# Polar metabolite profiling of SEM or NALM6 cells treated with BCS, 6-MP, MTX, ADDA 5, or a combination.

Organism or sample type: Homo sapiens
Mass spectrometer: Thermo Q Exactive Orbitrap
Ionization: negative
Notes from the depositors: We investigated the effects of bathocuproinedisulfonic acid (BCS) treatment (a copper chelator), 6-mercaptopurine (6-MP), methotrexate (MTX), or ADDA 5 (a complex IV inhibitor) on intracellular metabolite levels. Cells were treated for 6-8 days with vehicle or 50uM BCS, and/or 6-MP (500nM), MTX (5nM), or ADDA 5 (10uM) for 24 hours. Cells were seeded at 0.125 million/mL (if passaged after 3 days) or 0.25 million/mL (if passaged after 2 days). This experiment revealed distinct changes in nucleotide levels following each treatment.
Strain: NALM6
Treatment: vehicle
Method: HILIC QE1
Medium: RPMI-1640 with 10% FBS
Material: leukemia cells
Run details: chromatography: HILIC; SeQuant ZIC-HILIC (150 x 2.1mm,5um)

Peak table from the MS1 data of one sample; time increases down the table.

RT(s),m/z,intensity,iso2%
518,198.990,4.6e6,-
518,391.033,4.1e6,-
518,214.049,4.1e6,-
518,385.063,4.1e6,8
518,123.999,3.7e6,-
518,305.052,3.7e6,-
518,112.988,3.4e6,-
518,154.015,3.3e6,-
518,573.031,3.3e6,-
518,323.062,3.2e6,-
518,261.073,3.1e6,-
518,374.042,3.1e6,-
518,247.046,3.0e6,-
518,359.043,2.9e6,-
518,321.047,2.8e6,-
518,168.043,2.6e6,-
518,331.072,2.6e6,-
518,393.049,2.5e6,-
518,409.044,2.4e6,-
518,366.068,2.2e6,-
518,113.025,2.1e6,-
518,244.059,1.9e6,-
518,294.084,1.9e6,-
518,335.017,1.8e6,-
518,157.014,1.4e6,-
518,229.976,1.4e6,-
518,262.018,1.4e6,-
518,208.986,1.4e6,-
518,302.052,1.3e6,-
518,413.066,1.2e6,-
518,339.057,1.2e6,-
518,122.025,1.2e6,-
518,249.062,1.2e6,-
518,409.099,1.1e6,-
518,352.014,1.1e6,-
518,353.009,1.1e6,-
518,255.233,1.0e6,-
518,169.014,1.0e6,-
518,152.989,9.9e5,-
518,138.986,9.8e5,-
518,170.010,9.7e5,-
518,589.026,9.5e5,-
518,168.028,9.3e5,-
518,197.003,9.2e5,-
518,116.007,9.2e5,-
518,358.091,9.1e5,-
518,174.041,9.1e5,-
518,278.999,8.9e5,-
518,152.060,8.8e5,-
518,109.041,8.5e5,-
518,382.966,8.4e5,-
518,308.024,8.4e5,-
518,317.032,8.1e5,-
518,253.002,7.9e5,-
518,337.998,7.8e5,-
518,426.938,7.7e5,-
518,153.031,7.6e5,-
518,358.047,7.5e5,-
518,383.047,7.4e5,-
518,145.062,7.2e5,-
518,347.043,7.2e5,-
518,125.024,7.2e5,-
518,389.034,7.1e5,-
518,131.046,7.0e5,-
518,349.042,7.0e5,-
518,408.048,6.8e5,-
518,374.086,6.8e5,-
518,245.031,6.8e5,-
518,329.113,6.6e5,-
518,133.014,6.5e5,-
518,276.073,6.4e5,-
518,167.005,6.4e5,-
518,218.036,6.3e5,-
518,534.959,6.3e5,-
518,405.068,6.1e5,-
518,185.987,6.1e5,-
518,142.015,6.0e5,-
518,212.075,6.0e5,-
518,272.089,6.0e5,-
518,327.034,6.0e5,-
518,172.025,5.6e5,-
518,168.013,5.6e5,-
518,123.009,5.5e5,-
518,334.077,5.4e5,-
518,217.035,5.4e5,-
518,338.073,5.4e5,-
518,361.023,5.3e5,-
518,139.004,5.3e5,-
518,333.028,5.2e5,-
518,293.052,5.2e5,-
518,291.009,5.2e5,-
518,233.030,5.1e5,-
518,295.068,5.1e5,-
518,162.041,5.1e5,-
518,108.022,5.1e5,-
518,159.030,5.1e5,-
518,212.998,4.9e5,-
518,335.965,4.8e5,-
518,124.007,4.8e5,-
518,477.071,4.8e5,-
518,259.046,4.6e5,-
518,319.048,4.5e5,-
518,365.054,4.5e5,-
518,332.063,4.3e5,-
518,156.030,4.3e5,-
518,542.101,4.3e5,-
518,190.072,4.3e5,-
518,103.059,4.2e5,-
518,432.976,4.2e5,-
518,390.049,4.0e5,-
518,200.986,4.0e5,-
518,275.014,4.0e5,-
518,73.030,3.9e5,-
518,363.983,3.9e5,-
518,229.959,3.9e5,-
518,313.998,3.9e5,-
519,300.049,8.4e5,-
520,427.054,2.6e6,-
520,364.991,8.2e5,-
520,408.060,6.5e5,-
520,172.958,6.1e5,-
520,426.071,6.1e5,-
520,167.989,4.8e5,-
520,426.057,4.6e5,-
520,174.962,3.9e5,-
521,244.059,2.8e6,-
521,71.014,1.5e6,-
521,337.042,9.2e5,-
521,103.004,6.9e5,-
521,78.959,6.7e5,-
521,245.971,5.9e5,-
521,131.035,4.2e5,-
523,306.986,4.6e6,-
523,99.009,4.5e6,-
523,320.063,2.2e6,-
523,119.035,2.0e6,-
523,163.025,2.0e6,-
523,74.025,1.9e6,-
523,104.035,1.8e6,-
523,137.041,1.6e6,-
523,83.014,1.6e6,-
523,118.051,1.6e6,-
523,161.009,1.5e6,-
523,366.971,1.1e6,-
523,686.122,1.1e6,-
523,134.047,9.8e5,-
523,525.037,9.6e5,-
523,129.030,7.9e5,-
523,98.967,6.6e5,-
523,150.043,5.9e5,-
523,98.025,5.7e5,-
523,124.040,4.7e5,-
523,136.033,4.6e5,-
523,225.052,4.0e5,-
525,80.965,1.6e6,-
525,251.024,1.4e6,-
525,166.015,9.5e5,-
525,88.040,8.9e5,-
525,85.004,8.0e5,-
525,114.020,7.4e5,-
525,86.025,6.8e5,-
525,110.991,6.1e5,-
525,83.025,5.4e5,-
525,151.051,5.0e5,-
525,205.961,5.0e5,-
525,179.046,4.9e5,-
525,121.041,4.5e5,-
525,196.062,4.3e5,-
526,307.065,7.1e6,3
526,306.986,5.8e6,-
526,171.007,4.1e6,-
526,381.982,3.0e6,-
526,155.993,3.0e6,-
526,199.983,2.6e6,-
526,190.036,1.9e6,-
526,366.971,1.4e6,-
526,476.071,1.2e6,-
526,274.057,1.1e6,-
526,327.048,1.1e6,-
526,259.985,1.0e6,-
526,100.041,9.6e5,-
526,558.066,9.6e5,-
526,335.063,9.5e5,-
526,140.035,9.0e5,-
526,137.036,7.9e5,-
526,325.998,6.7e5,-
526,273.073,6.5e5,-
526,290.991,6.0e5,-
526,181.062,5.8e5,-
526,261.062,5.6e5,-
526,563.949,5.5e5,-
526,144.030,5.2e5,-
526,293.176,5.2e5,-
526,197.057,5.2e5,-
526,259.057,4.9e5,-
526,135.056,4.8e5,-
526,473.081,4.6e5,-
526,226.084,4.6e5,-
526,399.981,4.6e5,-
526,319.079,4.5e5,-
